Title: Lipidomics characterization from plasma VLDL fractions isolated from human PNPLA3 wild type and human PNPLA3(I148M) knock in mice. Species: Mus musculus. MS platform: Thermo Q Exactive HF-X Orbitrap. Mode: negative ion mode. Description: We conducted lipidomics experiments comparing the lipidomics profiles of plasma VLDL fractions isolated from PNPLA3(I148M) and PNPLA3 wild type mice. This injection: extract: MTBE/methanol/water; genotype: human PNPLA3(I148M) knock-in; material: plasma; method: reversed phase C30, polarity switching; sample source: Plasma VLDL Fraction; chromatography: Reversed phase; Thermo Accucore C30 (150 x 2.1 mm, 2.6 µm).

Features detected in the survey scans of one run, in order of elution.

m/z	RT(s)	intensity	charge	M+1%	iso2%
248.9448	5	1.6e5	-	-	-
248.9042	9	3.9e5	-	-	-
248.9539	20	2.3e5	-	-	-
225.8972	21	3.5e5	-	-	-
215.8683	21	2.5e5	-	-	-
212.8817	21	2.5e5	-	-	-
303.9142	21	1.2e5	-	-	-
209.9266	21	9.3e4	-	-	-
222.8978	21	8.9e4	-	-	-
249.0421	21	3.3e5	-	-	-
236.9295	21	1.2e5	-	-	-
248.8964	31	2.1e5	-	-	-
248.9046	36	3.6e5	-	-	-
249.0021	36	1.5e5	-	-	-
249.0421	40	3.3e5	-	-	-
225.0169	40	8.7e4	-	-	-
378.9331	49	1.3e5	-	-	-
337.9065	50	1.8e5	-	-	-
248.9495	50	1.6e5	-	-	-
369.8786	50	1.2e5	-	-	-
562.8747	51	1.6e5	-	-	-
249.0494	53	3.1e5	-	-	-
314.9094	56	2.7e5	-	-	-
424.8887	56	1.0e5	-	-	-
343.9106	59	2.9e5	-	-	-
206.8393	60	3.0e5	-	-	-
229.9207	60	2.7e5	-	-	-
253.8432	60	2.2e5	-	-	-
349.9454	60	2.1e5	-	-	-
219.8626	60	1.9e5	-	-	-
225.8457	60	1.4e5	-	-	-
307.8982	60	1.4e5	-	-	-
213.8730	60	1.3e5	-	-	-
213.9636	60	1.2e5	-	-	-
298.9434	61	3.5e5	-	-	-
225.8972	61	3.3e5	-	-	-
231.9176	61	1.8e5	-	-	-
316.9488	61	1.8e5	-	-	-
306.9196	61	9.9e4	-	-	-
303.9139	61	9.0e4	-	-	-
218.9651	61	7.9e4	-	-	-
257.9395	62	2.1e5	-	-	-
249.0024	62	1.8e5	-	-	-
316.9608	62	1.7e5	-	-	-
508.8883	62	1.5e5	-	-	-
238.9319	62	9.9e4	-	-	-
512.8808	62	7.9e4	-	-	-
248.9410	63	2.2e5	-	-	-
225.0167	63	1.6e5	-	-	-
494.8717	63	1.6e5	-	-	-
496.8688	63	1.4e5	-	-	-
542.8498	63	1.1e5	-	-	-
259.9362	63	8.6e4	-	-	-
528.8327	64	1.3e5	-	-	-
460.9107	64	1.2e5	-	-	-
458.9136	64	8.8e4	-	-	-
343.0578	65	3.7e5	1	17	-
492.8749	65	1.3e5	-	-	-
384.9360	65	1.0e5	-	-	-
244.9083	66	2.1e5	-	-	-
510.8832	66	1.5e5	-	-	-
530.8298	66	9.0e4	-	-	-
329.1086	67	1.2e5	-	-	-
239.0925	68	2.0e5	-	-	-
227.0715	68	1.9e5	-	-	-
236.9296	68	9.3e4	-	-	-
273.8279	69	3.6e5	-	-	-
221.8889	69	2.7e5	-	-	-
219.8915	69	2.6e5	-	-	-
203.8442	69	2.4e5	-	-	-
225.8971	69	2.1e5	-	-	-
359.9188	69	1.7e5	-	-	-
246.9060	69	1.6e5	-	-	-
283.8563	69	1.4e5	-	-	-
219.8628	69	1.2e5	-	-	-
211.0974	70	2.1e5	1	21	-
452.9236	70	8.8e4	-	-	-
305.1190	71	2.3e5	-	-	-
447.1353	71	2.1e5	1	31	28
383.1102	71	1.1e5	-	-	-
279.0868	73	3.3e5	-	-	-
498.9315	73	2.7e5	-	-	-
242.1765	73	2.7e5	1	17	-
411.1610	73	1.5e5	-	-	-
221.0820	74	7.8e4	-	-	-
266.9889	74	7.8e4	-	-	-
295.1557	77	9.8e4	-	-	-
249.0022	77	1.8e5	-	-	-
253.1447	77	1.3e5	-	-	-
448.0425	78	3.7e5	-	-	-
213.0556	78	3.1e5	1	17	-
280.9401	78	2.1e5	-	-	-
322.9711	78	1.6e5	-	-	-
324.9686	78	1.1e5	-	-	-
249.0495	79	3.5e5	-	-	-
201.1131	79	2.1e5	-	-	-
225.8973	79	1.8e5	-	-	-
265.8517	79	1.5e5	-	-	-
267.8479	79	1.1e5	-	-	-
348.0229	80	8.7e4	-	-	-
